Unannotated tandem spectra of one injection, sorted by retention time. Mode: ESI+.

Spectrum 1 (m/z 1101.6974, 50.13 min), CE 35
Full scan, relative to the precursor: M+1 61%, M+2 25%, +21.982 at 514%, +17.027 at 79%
strong (>30%): 647.3298 665.2620 1083.6565
medium (5-30%): 339.2727 485.3083 486.2631 607.2969 891.3082 892.3085 970.4590 988.4955 1043.4291
weak (<5%): 504.2777 514.2402 598.3008 745.2381 834.3975 1073.4478

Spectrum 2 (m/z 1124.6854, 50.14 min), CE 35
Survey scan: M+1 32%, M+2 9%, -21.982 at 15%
strong (>30%): 1065.6940 1066.6621
medium (5-30%): 994.6010 995.6133 1105.6508 1106.6770
weak (<5%): 863.5278 1037.6113 1038.7446 1095.6309 1096.6399

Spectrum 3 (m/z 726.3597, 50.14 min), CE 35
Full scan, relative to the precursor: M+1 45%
strong (>30%): 608.1913 609.2768 613.5548 627.4106 628.7464 707.4803
medium (5-30%): 428.0754 442.1682 472.3458 514.5754 567.2610 594.1938 612.4471 615.5803 626.7200 641.3951 657.3271 662.6944

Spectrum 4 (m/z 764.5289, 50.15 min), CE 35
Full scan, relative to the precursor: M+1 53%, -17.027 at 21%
strong (>30%): 585.4318
medium (5-30%): 407.4517 567.4779 651.3458 652.2835 729.2355 745.4662 746.5524
weak (<5%): 337.3453 483.3851 513.4483 531.8824 553.7075 591.6983 634.5610 647.7044 664.6712 666.2479

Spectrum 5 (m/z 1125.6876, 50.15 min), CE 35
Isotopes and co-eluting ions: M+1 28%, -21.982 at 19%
strong (>30%): 1066.6931 1067.6282
medium (5-30%): 995.6575 1065.9877 1106.6343 1107.6315
weak (<5%): 864.5554 996.6643 1038.7708 1039.7720 1096.6152 1097.5695

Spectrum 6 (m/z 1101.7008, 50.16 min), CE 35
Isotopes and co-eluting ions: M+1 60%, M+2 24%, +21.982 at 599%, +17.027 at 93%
strong (>30%): 485.3322 647.3008 665.2478 1083.5779
medium (5-30%): 339.1830 486.3152 504.2051 607.2866 632.4486 891.5042 892.5135 970.5833 988.3617 1043.3401
weak (<5%): 372.3151 514.2566 598.1382 875.1547

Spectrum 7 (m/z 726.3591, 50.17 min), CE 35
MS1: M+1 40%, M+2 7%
strong (>30%): 608.3961 609.3900 613.4197 627.3851
medium (5-30%): 287.2601 362.1768 368.2018 389.4783 437.1280 472.3420 500.3754 518.4470 551.3400 607.4559 614.7231 680.8954 707.9834 708.6341

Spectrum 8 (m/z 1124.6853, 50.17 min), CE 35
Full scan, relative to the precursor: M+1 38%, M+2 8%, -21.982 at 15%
strong (>30%): 1065.6567 1066.6531
medium (5-30%): 994.5571 995.6147 1105.7109 1106.7010
weak (<5%): 863.5892 1037.6394 1038.7113 1095.6434 1096.6991

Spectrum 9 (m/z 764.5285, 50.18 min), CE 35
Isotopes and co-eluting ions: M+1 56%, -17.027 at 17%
strong (>30%): 585.4459 651.4211
medium (5-30%): 307.2457 335.3607 355.4146 469.3845 475.4930 524.7723 553.8857 567.6111 589.4767 621.8143 629.6821 633.4904 636.4743 652.4642 729.3384 746.5151

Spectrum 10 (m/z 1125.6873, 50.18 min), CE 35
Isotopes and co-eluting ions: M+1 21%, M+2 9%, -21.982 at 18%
strong (>30%): 1066.5349 1067.6072
medium (5-30%): 995.5679 996.6396 1106.6407 1107.6407
weak (<5%): 864.6324 1038.6494 1039.6323 1096.6592 1097.6685

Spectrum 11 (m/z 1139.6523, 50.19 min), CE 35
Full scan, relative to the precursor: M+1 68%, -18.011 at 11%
strong (>30%): 1081.5880 1121.6210
weak (<5%): 1010.5115 1053.5652 1111.5244 1120.9658

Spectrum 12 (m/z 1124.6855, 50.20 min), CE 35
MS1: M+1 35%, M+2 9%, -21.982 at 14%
strong (>30%): 1065.6636 1066.6476
medium (5-30%): 994.5432 995.6382 1105.6592 1106.6019
weak (<5%): 863.4545 1037.6461 1038.7538 1095.6370 1096.7626

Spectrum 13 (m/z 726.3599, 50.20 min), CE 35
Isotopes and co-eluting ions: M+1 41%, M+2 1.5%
strong (>30%): 608.3664 609.1788 613.4592 627.4813 707.5369 708.3776
medium (5-30%): 293.2046 331.2190 407.2388 558.4023 580.3834 596.4598 610.8456 614.4551 635.5679 641.2351 647.2483 681.7575

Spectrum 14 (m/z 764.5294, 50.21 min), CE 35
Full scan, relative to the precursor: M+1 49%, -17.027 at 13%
strong (>30%): 585.3895 652.6237
medium (5-30%): 357.0189 493.3882 553.5604 563.0512 567.4616 645.4124 651.7454 666.5634 667.2598 724.5319 729.3035 746.4336 750.2852
weak (<5%): 419.2339 432.5139 539.2617

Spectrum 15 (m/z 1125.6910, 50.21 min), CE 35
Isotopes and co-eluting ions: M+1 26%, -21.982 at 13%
strong (>30%): 1066.7164 1067.6497
medium (5-30%): 995.6611 996.7501 1065.9047 1106.6731 1107.7043
weak (<5%): 1038.6204 1039.6826 1096.6371 1097.7969

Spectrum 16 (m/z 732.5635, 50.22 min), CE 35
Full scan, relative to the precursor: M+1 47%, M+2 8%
strong (>30%): 570.4698
medium (5-30%): 552.5107 569.8137 714.5945
weak (<5%): 591.2521 611.3127 620.5493 644.7941

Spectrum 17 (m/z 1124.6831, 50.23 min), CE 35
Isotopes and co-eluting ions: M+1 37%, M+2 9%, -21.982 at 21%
strong (>30%): 1065.6499 1066.6235
medium (5-30%): 994.6331 995.6523 1105.7256 1106.6609
weak (<5%): 1037.6156 1038.6378 1095.6887 1096.7201

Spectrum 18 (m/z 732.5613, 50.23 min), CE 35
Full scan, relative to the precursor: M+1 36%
strong (>30%): 570.4011
medium (5-30%): 552.4860
weak (<5%): 714.2881

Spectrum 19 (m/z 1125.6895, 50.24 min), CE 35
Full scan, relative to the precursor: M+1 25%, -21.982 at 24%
strong (>30%): 1066.5732 1067.6246
medium (5-30%): 995.5621 996.5813 1106.6323 1107.7277
weak (<5%): 1038.6735 1039.6940 1096.6156 1097.6997

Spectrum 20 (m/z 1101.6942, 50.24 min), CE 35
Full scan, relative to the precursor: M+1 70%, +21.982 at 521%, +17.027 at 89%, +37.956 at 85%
strong (>30%): 647.3099 665.3298 1083.7434
medium (5-30%): 339.1395 485.2892 486.3275 607.3926 632.2447 891.3088 892.4009 970.6399 988.6013 1043.4869 1073.6483
weak (<5%): 372.1512 504.3685 745.4428 873.5830

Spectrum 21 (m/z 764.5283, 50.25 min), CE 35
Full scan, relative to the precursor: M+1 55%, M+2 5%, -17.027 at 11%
strong (>30%): 585.4393 652.5386 746.4822
medium (5-30%): 441.7758 475.2096 486.2972 503.4006 525.2894 567.4435 634.4571 651.5412 665.5587 705.5876 708.3947 715.3260 729.5900 736.3328 745.5499

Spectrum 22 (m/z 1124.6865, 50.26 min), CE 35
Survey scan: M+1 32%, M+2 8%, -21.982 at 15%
strong (>30%): 1065.7219 1066.6750
medium (5-30%): 995.6272 1105.7156 1106.6614
weak (<5%): 864.5168 994.5884 1037.6473 1038.6418 1095.6389 1096.7096

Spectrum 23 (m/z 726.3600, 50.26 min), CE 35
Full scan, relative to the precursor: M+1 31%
strong (>30%): 608.2532 609.3278 613.4777 707.5273
medium (5-30%): 267.2690 361.3002 515.0061 611.7690 627.4127 652.7012 698.0646 708.6212
weak (<5%): 217.0438 380.3833 432.8524 628.3088 690.0422 691.0571

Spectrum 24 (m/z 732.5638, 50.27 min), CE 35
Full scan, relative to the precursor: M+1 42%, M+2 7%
strong (>30%): 570.4925
medium (5-30%): 552.5059
weak (<5%): 714.3670 715.3118

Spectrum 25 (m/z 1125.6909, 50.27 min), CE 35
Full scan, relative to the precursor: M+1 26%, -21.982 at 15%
strong (>30%): 1066.6021 1067.6339
medium (5-30%): 995.6503 1106.6224 1107.6248
weak (<5%): 996.6716 1038.7058 1039.6771 1096.6381 1097.5999

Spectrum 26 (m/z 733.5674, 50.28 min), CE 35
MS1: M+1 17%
strong (>30%): 571.5059
medium (5-30%): 553.3290 570.5826 621.4778
weak (<5%): 506.9752 518.6022 521.4308 535.3338 547.4282 635.5345 674.1144 689.4644 705.2951 715.0815 715.8275 716.5484

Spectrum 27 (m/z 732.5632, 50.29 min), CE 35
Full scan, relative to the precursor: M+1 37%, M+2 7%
strong (>30%): 570.5186
medium (5-30%): 552.5831 569.8954
weak (<5%): 714.5177

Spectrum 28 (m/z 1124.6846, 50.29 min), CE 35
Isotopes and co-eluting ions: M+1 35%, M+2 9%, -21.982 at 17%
strong (>30%): 1065.6934 1066.6545
medium (5-30%): 995.6306 1105.7036 1106.7427
weak (<5%): 863.4978 994.4893 1038.6865 1096.6813

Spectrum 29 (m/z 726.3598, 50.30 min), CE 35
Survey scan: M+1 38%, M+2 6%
strong (>30%): 608.6127 609.4367 613.4205 622.4009 627.3726
medium (5-30%): 315.3403 370.9038 432.3678 501.1479 513.3550 553.7663 554.9836 595.9311 656.4858 679.0487 707.6318 708.5887 710.4033

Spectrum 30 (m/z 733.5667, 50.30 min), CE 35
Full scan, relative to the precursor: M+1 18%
strong (>30%): 570.4165 571.3159
medium (5-30%): 521.5601 535.5001 553.0060 553.8810 600.4662 716.5630
weak (<5%): 426.3221 491.4352 502.5758 534.0632 548.5555 557.3731 562.7202 608.3906 660.3730 689.0473

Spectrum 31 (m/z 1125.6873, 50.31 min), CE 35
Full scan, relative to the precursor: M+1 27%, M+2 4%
strong (>30%): 1066.7261 1067.6288
medium (5-30%): 995.7906 1066.0509 1106.7141 1107.7000
weak (<5%): 864.5120 995.1254 996.7974 1038.7125 1039.6816 1096.6660 1097.7524

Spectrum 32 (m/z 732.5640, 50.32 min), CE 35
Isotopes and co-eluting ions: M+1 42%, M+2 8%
strong (>30%): 570.3902
medium (5-30%): 552.4093

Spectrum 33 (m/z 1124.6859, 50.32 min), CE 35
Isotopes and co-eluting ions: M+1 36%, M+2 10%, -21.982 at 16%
strong (>30%): 1065.6455 1066.6478
medium (5-30%): 994.5847 995.6864 1105.6379 1106.6559
weak (<5%): 863.5253 1037.6243 1038.6785 1095.5640 1096.7111

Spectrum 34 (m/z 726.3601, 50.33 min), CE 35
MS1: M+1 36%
strong (>30%): 608.2072 609.3713 613.6135 627.3965
medium (5-30%): 371.4059 378.2978 469.3848 524.3851 545.6702 554.5966 596.8331 611.2835 612.7875 668.9443 669.9435 681.1943 707.5441 708.3049

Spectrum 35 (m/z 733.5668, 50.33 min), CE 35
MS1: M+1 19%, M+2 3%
strong (>30%): 570.6517 571.3836
medium (5-30%): 553.4863 621.3902 715.4081 716.0380
weak (<5%): 337.9907 425.3172 463.3972 465.3095 481.2346 573.6761 609.2977 612.1356 635.0766 639.6275 659.9781 697.4602

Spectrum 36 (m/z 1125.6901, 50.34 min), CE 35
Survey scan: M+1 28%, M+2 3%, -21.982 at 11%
strong (>30%): 1066.6099 1067.6611
medium (5-30%): 995.6400 996.6284 1106.6283 1107.6813
weak (<5%): 1038.7346 1039.7594 1096.6504 1097.7997

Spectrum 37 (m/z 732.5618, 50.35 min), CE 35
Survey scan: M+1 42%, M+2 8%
strong (>30%): 570.3298
medium (5-30%): 552.5727
weak (<5%): 714.4456

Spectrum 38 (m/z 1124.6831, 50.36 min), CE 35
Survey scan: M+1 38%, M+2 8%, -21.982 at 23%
strong (>30%): 1065.6713 1066.6313
medium (5-30%): 994.5852 995.6069 1105.6189 1106.6451
weak (<5%): 1037.6414 1038.6344 1095.6196 1096.6078

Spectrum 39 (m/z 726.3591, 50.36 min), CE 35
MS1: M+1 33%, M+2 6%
strong (>30%): 469.2912 608.4096 609.3300 613.5020 614.4863 683.3225 707.1377
medium (5-30%): 213.0071 408.9666 559.1609 565.2722 596.3997 627.6609 628.6974 670.5220 708.4573 709.2407 710.3176

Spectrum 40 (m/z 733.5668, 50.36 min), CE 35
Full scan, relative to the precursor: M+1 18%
strong (>30%): 571.4529
medium (5-30%): 553.1968 570.4058 621.3218 714.9132 715.9200
weak (<5%): 269.0454 314.0704 398.4577 407.0914 453.3931 553.8743 633.3264 635.3879 663.5873 673.1371 684.0015 706.5205

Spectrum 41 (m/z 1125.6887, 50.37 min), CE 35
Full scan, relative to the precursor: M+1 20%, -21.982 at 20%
strong (>30%): 1066.6265 1067.6556
medium (5-30%): 995.6482 996.6643 1106.6547 1107.7395
weak (<5%): 864.4996 865.4987 1039.7101 1097.8403

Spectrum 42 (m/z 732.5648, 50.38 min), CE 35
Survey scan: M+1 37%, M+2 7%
strong (>30%): 570.3950
medium (5-30%): 552.4971
weak (<5%): 714.4001

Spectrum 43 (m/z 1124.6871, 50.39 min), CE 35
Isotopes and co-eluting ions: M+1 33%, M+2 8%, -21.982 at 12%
strong (>30%): 1065.7146 1066.6433
medium (5-30%): 994.5791 995.6335 1105.6130 1106.6243
weak (<5%): 1037.7061 1038.6384 1095.7267 1096.6483

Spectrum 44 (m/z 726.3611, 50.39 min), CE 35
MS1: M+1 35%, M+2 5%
strong (>30%): 608.5069 609.3445 613.4791 627.4417 639.4561
medium (5-30%): 405.7069 512.0726 611.5334 614.7567 622.4512 628.9175 662.2041 664.0814 664.6937 680.1762 706.7748 707.8719 709.8527

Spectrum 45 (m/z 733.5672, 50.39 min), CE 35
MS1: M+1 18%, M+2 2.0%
strong (>30%): 570.4816 571.4218
medium (5-30%): 553.3376
weak (<5%): 421.2803 460.2255 492.4794 597.2312 635.4733 715.4785

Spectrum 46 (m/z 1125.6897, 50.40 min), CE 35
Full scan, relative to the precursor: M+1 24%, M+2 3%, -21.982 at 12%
strong (>30%): 1066.5869 1067.6494
medium (5-30%): 995.6652 996.6008 1106.6537 1107.6704
weak (<5%): 864.5784 1038.6361 1039.6234 1096.6561 1097.8301

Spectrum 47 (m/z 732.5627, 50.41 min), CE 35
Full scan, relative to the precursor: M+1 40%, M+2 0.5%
strong (>30%): 570.3730
medium (5-30%): 552.4325
weak (<5%): 714.4520

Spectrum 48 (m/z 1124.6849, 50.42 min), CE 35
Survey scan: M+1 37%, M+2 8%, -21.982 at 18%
strong (>30%): 1065.7002 1066.6621
medium (5-30%): 994.6011 995.6281 1105.7112 1106.6798
weak (<5%): 863.5768 899.6704 1037.7354 1038.7153 1062.8164 1095.6414 1096.7410

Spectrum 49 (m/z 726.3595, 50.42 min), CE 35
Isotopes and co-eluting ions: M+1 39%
strong (>30%): 608.7556 609.5638 613.5011
medium (5-30%): 357.0539 389.0338 409.8701 444.1942 543.8275 567.7073 597.4146 611.5365 639.8389 673.4257 675.1380 681.6440 707.3310 708.4858 723.4014

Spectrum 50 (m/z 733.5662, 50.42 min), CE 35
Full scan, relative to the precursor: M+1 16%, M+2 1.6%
strong (>30%): 571.2525
medium (5-30%): 553.5474
weak (<5%): 535.5398 571.9703 669.6577 715.4157

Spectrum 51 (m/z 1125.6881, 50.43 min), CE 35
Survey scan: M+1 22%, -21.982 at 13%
strong (>30%): 1066.6060 1067.6523
medium (5-30%): 995.7070 996.7708 1106.6621 1107.7260
weak (<5%): 864.5275 1038.7406 1039.6736 1096.7103 1097.7008

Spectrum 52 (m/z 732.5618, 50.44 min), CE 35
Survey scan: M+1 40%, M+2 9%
strong (>30%): 570.3521
medium (5-30%): 552.5170

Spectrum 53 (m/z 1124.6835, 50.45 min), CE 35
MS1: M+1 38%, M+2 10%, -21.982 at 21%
strong (>30%): 1065.6429 1066.6364
medium (5-30%): 994.6354 995.7283 1105.6738 1106.6625
weak (<5%): 863.4984 1037.6591 1038.7104 1095.6313 1096.7301

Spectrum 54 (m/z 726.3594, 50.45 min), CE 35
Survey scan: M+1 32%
strong (>30%): 388.3480 497.5801 609.0426 613.3204 707.6034 708.7310
medium (5-30%): 255.2954 413.1699 471.2065 501.3699 513.4438 585.6489 606.9482 609.7140 612.4957 618.2361 627.3956 676.3304

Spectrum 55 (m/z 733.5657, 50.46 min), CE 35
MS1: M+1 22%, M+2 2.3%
strong (>30%): 570.5981 571.4109
medium (5-30%): 552.8685 553.6163
weak (<5%): 535.0703 715.3501

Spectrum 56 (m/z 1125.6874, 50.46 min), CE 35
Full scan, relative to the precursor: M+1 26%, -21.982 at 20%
strong (>30%): 1066.7136 1067.6587
medium (5-30%): 995.7119 996.5454 1066.0608 1106.6418 1107.6906
weak (<5%): 864.5118 995.0264 1038.7227 1039.7384 1062.7482 1096.6522 1097.8240

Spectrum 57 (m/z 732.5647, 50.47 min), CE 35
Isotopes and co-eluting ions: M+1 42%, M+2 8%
strong (>30%): 570.3901
medium (5-30%): 552.5671
weak (<5%): 714.4245

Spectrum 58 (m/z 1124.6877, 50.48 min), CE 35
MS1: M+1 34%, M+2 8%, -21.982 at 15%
strong (>30%): 1065.6804 1066.6548
medium (5-30%): 995.6406 1105.6593 1106.6569
weak (<5%): 864.6206 994.6466 1037.6870 1038.6838 1062.8589 1096.6558

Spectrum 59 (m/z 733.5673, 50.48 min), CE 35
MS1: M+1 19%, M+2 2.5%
strong (>30%): 570.4993 571.4207
medium (5-30%): 553.5364
weak (<5%): 552.5197 715.6862

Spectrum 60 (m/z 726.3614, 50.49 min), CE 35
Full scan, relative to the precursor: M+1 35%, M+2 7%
strong (>30%): 608.3348 609.3541 613.4384 708.5203
medium (5-30%): 319.3756 333.1031 384.9500 389.3674 463.5247 532.1625 596.4321 622.2874 626.8913 627.5247 651.5899 679.4482 697.4653 707.2917

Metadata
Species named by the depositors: Brassica oleracea var. capitata
Instrument: LTQ-FT (Thermo Fisher Scientific)
Sample: tissue: leaf; organism: Brassica oleracea var. capitata; cultivar: YR Tenkuu
Data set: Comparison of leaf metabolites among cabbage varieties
